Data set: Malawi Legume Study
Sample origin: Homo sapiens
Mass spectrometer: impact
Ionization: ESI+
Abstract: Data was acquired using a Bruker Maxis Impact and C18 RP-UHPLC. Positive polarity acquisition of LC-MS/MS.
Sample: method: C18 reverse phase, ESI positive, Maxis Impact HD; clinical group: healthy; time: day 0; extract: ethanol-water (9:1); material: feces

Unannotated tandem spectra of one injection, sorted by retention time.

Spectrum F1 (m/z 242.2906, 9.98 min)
Mass       Height
=====================
95.049     48
106.945    39
107.969    66
134.072    48
160.097    114
161.070    55
172.981    96
175.012    50
183.067    50
184.103    59
194.992    46
195.974    96
196.957    57
198.098    64
203.120    57
207.098    43
214.132    41
242.287    999

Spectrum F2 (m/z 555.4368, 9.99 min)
Mass       Height
=====================
80.950     22
87.045     28
181.079    21
206.129    19
216.931    22
226.951    46
233.021    23
243.067    18
273.185    185
274.186    34
295.150    23
299.201    32
301.223    21
327.227    347
328.225    65
329.226    20
337.099    18
355.161    18
406.194    17
478.554    18
489.971    17
530.365    20
553.273    20
553.345    119
553.465    26
553.813    25
553.854    84
555.436    999

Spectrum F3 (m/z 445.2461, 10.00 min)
Mass       Height
=====================
90.976     61
101.067    46
128.104    53
140.043    47
153.046    47
180.112    77
187.038    44
195.973    42
198.053    42
213.984    68
228.939    47
242.151    42
245.111    44
256.005    42
263.957    72
306.163    46
331.943    170
333.106    61
346.249    56
357.187    42
362.192    68
399.242    128
399.929    68
442.370    49
443.225    184
443.289    161
443.330    361
445.241    999

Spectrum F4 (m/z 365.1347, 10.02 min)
Mass       Height
=====================
90.976     224
98.056     24
115.075    33
121.104    23
139.034    21
152.955    31
158.964    195
159.116    16
160.969    31
162.017    29
163.033    17
165.109    16
191.116    32
195.098    21
214.049    31
226.876    18
226.952    157
228.952    19
239.126    18
240.121    17
249.031    27
266.170    20
267.160    19
305.093    21
305.292    21
347.316    24
363.177    39
365.135    999

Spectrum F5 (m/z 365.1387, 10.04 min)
Mass       Height
=====================
90.975     160
124.089    26
138.064    32
158.966    87
176.974    30
179.067    28
181.082    23
181.122    21
191.103    56
194.054    30
195.101    35
195.966    33
205.124    21
216.899    20
226.952    160
228.969    39
229.030    22
243.096    26
273.162    22
291.121    22
295.109    22
297.128    25
298.989    21
309.163    31
345.159    26
363.173    39
363.207    27
365.138    999

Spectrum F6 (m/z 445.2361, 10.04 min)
Mass       Height
=====================
87.979     36
135.083    48
137.058    60
184.890    48
187.114    35
205.104    35
226.954    71
254.064    38
255.125    79
263.963    42
277.051    39
307.139    36
308.959    38
309.025    36
315.084    39
341.188    44
343.166    36
359.186    36
371.171    44
378.327    36
380.705    47
389.183    53
400.241    76
401.250    39
402.262    50
443.228    201
443.334    466
445.239    999

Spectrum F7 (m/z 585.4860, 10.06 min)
Mass       Height
=====================
139.073    19
163.069    14
226.953    27
235.966    19
256.128    14
263.964    19
264.189    19
280.266    13
297.273    16
298.262    12
303.237    34
306.255    12
319.151    13
325.204    12
379.913    15
468.942    13
474.413    21
561.576    14
563.557    13
582.243    13
582.367    86
582.467    26
582.871    103
582.982    17
583.376    49
583.448    19
583.874    19
585.482    999

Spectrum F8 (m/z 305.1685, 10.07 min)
Mass       Height
=====================
87.975     465
90.976     241
104.008    301
122.016    181
135.001    146
151.010    250
155.965    603
168.038    896
168.111    181
169.031    172
170.029    835
190.018    999
191.026    207
212.238    224
222.977    146
226.996    189
245.105    138
258.007    198
260.135    181
265.083    155
285.942    181
298.725    181
303.035    138

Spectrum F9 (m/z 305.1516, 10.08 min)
Mass       Height
=====================
87.976     158
104.008    133
109.958    139
113.062    202
122.941    164
131.069    126
147.013    247
168.050    259
169.041    341
170.038    639
190.021    999
191.012    133
202.132    145
212.238    126
222.912    171
238.902    133
258.007    158
278.081    126
303.099    114
303.139    139
303.193    177

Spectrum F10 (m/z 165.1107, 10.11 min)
Mass       Height
=====================
83.060     22
84.043     58
107.062    52
109.064    27
114.930    31
124.054    34
124.087    999
125.072    41
125.094    97
148.081    59
150.106    25
165.113    497

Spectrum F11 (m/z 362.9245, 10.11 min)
Mass       Height
=====================
90.978     999
126.029    34
158.965    286
159.970    77
170.030    64
176.977    64
184.887    36
185.029    33
218.916    46
226.047    43
226.953    470
227.961    41
235.963    43
243.093    31
265.110    38
278.261    79
287.082    31
305.165    45
311.173    50
316.956    31
318.173    36
322.128    31
346.160    41
360.177    48
361.095    40
361.148    203
361.200    69
361.274    84

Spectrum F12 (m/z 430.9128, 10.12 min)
Mass       Height
=====================
90.977     296
119.082    53
123.041    57
158.963    114
159.968    99
169.998    44
173.077    39
191.021    61
217.051    61
226.910    81
226.952    999
227.958    59
235.966    70
241.975    42
255.060    53
269.067    39
271.168    50
292.170    44
294.937    70
357.172    81
362.936    53
365.137    88
375.267    61
382.871    46
386.958    48
390.990    53
428.303    105
429.284    602

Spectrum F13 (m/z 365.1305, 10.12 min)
Mass       Height
=====================
90.978     455
108.987    59
127.077    54
132.990    77
143.010    68
158.965    525
159.969    148
163.031    56
163.078    66
171.004    70
179.060    54
207.105    49
216.010    87
226.951    999
227.959    66
229.008    66
260.956    61
279.143    56
293.112    84
309.175    80
317.209    59
318.231    59
321.124    68
336.151    75
349.180    52
363.161    148
363.193    131
363.291    61

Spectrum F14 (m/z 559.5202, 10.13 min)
Mass       Height
=====================
87.045     62
191.013    62
195.101    45
198.085    51
203.130    49
235.967    162
247.269    51
256.962    49
258.870    51
263.232    51
266.994    59
292.975    47
306.283    64
324.301    60
331.952    55
353.084    47
358.056    59
365.148    47
377.040    60
381.206    49
445.362    60
474.957    47
488.941    53
510.336    49
515.316    121
539.425    47
557.275    68
559.517    999

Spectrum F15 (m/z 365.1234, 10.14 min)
Mass       Height
=====================
90.977     999
101.062    90
107.967    124
158.964    647
161.094    77
162.999    81
169.032    103
177.007    99
179.106    86
198.874    90
209.083    90
226.952    690
227.111    150
230.091    90
237.133    99
243.106    116
243.184    129
255.008    103
255.115    90
270.093    81
277.170    86
297.110    73
305.173    129
309.143    124
325.165    81
359.237    94
363.160    81
363.252    214

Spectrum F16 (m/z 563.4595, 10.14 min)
Mass       Height
=====================
81.071     69
104.007    74
105.071    74
107.089    69
151.020    83
152.963    69
197.085    69
197.941    88
226.955    159
235.144    78
257.236    78
283.267    86
294.935    78
295.898    71
307.278    95
310.315    100
345.332    71
358.948    69
415.403    93
440.231    78
447.996    88
470.320    88
560.386    224
560.516    388
560.587    90
561.326    999
561.503    76
563.467    354

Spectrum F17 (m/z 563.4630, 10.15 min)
Mass       Height
=====================
103.021    47
123.043    59
125.131    40
191.014    47
223.955    47
226.953    55
254.061    44
277.980    46
294.954    44
337.114    55
362.940    55
368.952    60
395.048    52
457.274    54
471.220    47
503.819    48
515.320    103
515.550    51
516.316    78
556.944    43
560.292    42
560.389    347
560.460    76
560.518    302
561.249    71
561.324    999
561.384    162
561.511    95

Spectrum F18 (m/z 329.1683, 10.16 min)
Mass       Height
=====================
90.979     594
105.006    351
135.040    459
149.061    351
151.113    270
159.192    351
159.970    243
162.023    364
164.898    540
165.110    256
180.080    297
181.085    324
183.059    526
190.087    310
191.018    621
207.130    999
211.096    472
263.158    230
263.961    324
267.144    324
275.122    256
282.285    284
283.155    230
326.974    216
327.112    284
327.214    513

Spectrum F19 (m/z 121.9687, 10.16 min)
Mass       Height
=====================
82.050     63
93.057     81
95.065     84
121.967    999

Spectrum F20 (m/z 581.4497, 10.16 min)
Mass       Height
=====================
87.046     431
87.976     115
122.985    124
140.070    124
167.179    129
195.971    142
207.097    138
213.986    133
226.948    191
245.239    169
262.111    129
263.960    471
301.216    351
302.135    129
309.206    124
325.209    999
326.209    191
331.944    124
347.298    133
369.926    178
397.236    147
399.929    280
467.918    164
578.393    138
578.671    173
579.292    147
579.314    147
579.712    133

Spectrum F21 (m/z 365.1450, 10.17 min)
Mass       Height
=====================
90.975     999
108.979    128
137.061    102
153.053    246
158.963    733
159.972    154
168.037    118
183.098    133
195.091    154
218.927    195
226.900    118
226.951    840
228.963    149
237.104    123
244.951    108
253.127    97
261.142    149
263.119    123
269.142    108
297.108    97
297.158    169
299.146    123
308.174    97
332.958    200
349.185    154
362.967    92
363.125    128
363.166    92

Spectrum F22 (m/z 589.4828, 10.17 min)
Mass       Height
=====================
121.062    58
140.975    65
147.013    62
158.962    106
167.100    69
170.030    113
181.083    58
223.094    74
226.958    62
235.166    58
235.961    90
235.977    90
281.035    67
306.289    141
327.338    95
335.158    69
369.064    60
381.090    62
383.209    60
388.019    74
389.899    65
429.294    76
453.100    78
544.959    65
586.488    314
587.290    62
587.544    999
589.485    293

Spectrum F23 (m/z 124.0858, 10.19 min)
Mass       Height
=====================
83.062     17
124.087    999

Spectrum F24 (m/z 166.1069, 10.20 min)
Mass       Height
=====================
81.042     46
83.061     32
84.043     50
107.061    67
109.002    23
121.075    20
124.087    999
125.082    98
148.094    42
149.079    50

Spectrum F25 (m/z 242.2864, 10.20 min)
Mass       Height
=====================
87.977     110
89.991     50
90.977     63
107.966    173
127.151    100
134.073    63
157.095    52
158.960    63
172.978    107
195.967    126
202.089    52
213.153    55
219.054    45
226.217    55
242.283    999

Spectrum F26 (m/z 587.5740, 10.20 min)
Mass       Height
=====================
90.974     181
124.089    210
135.001    166
152.964    340
168.996    159
177.073    181
195.971    174
236.984    253
238.145    224
250.253    181
281.248    203
282.995    210
305.192    239
315.096    203
320.869    195
321.903    174
362.948    217
399.928    181
450.987    203
456.062    188
494.909    420
513.993    174
540.891    174
568.509    166
584.373    181
585.302    246
585.335    275
585.485    999

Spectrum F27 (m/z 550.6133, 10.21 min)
Mass       Height
=====================
89.061     258
158.965    398
164.925    269
170.026    290
176.084    247
189.012    258
190.022    408
190.990    322
194.106    333
195.975    365
202.094    462
243.922    279
259.074    451
281.140    247
287.153    344
298.345    999
299.351    269
300.358    376
338.126    311
391.128    344
417.214    451
436.936    258
495.387    430
547.105    258
547.302    333
548.453    258
548.495    419
548.563    365

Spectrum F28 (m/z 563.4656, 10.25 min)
Mass       Height
=====================
140.072    37
158.967    97
163.147    33
195.971    37
226.952    74
254.154    45
327.005    40
347.222    41
361.021    46
362.920    74
429.001    45
448.264    34
459.395    46
477.892    34
498.261    34
514.256    41
515.312    56
517.341    41
533.585    38
560.381    214
560.469    82
560.528    275
560.880    47
561.216    47
561.323    999
561.398    110
561.521    61
563.463    484

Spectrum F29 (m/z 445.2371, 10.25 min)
Mass       Height
=====================
90.974     90
120.981    50
128.077    78
137.063    60
152.966    42
172.977    66
187.044    42
221.140    46
236.080    60
240.997    56
279.151    68
294.949    52
296.949    48
313.991    46
316.104    60
331.937    46
333.110    72
379.116    52
389.183    54
399.174    44
399.243    50
442.315    46
443.193    66
443.225    90
443.265    102
443.299    218
443.335    604
445.237    999

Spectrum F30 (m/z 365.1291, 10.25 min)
Mass       Height
=====================
85.086     329
90.977     897
105.036    261
123.041    568
153.050    227
158.966    806
159.968    318
170.003    238
199.989    329
209.083    341
226.950    885
228.953    284
233.019    352
241.123    295
259.126    318
265.072    261
275.112    295
279.116    250
295.891    273
305.138    273
307.154    477
307.190    363
363.138    999
363.212    624
363.243    738
363.284    227
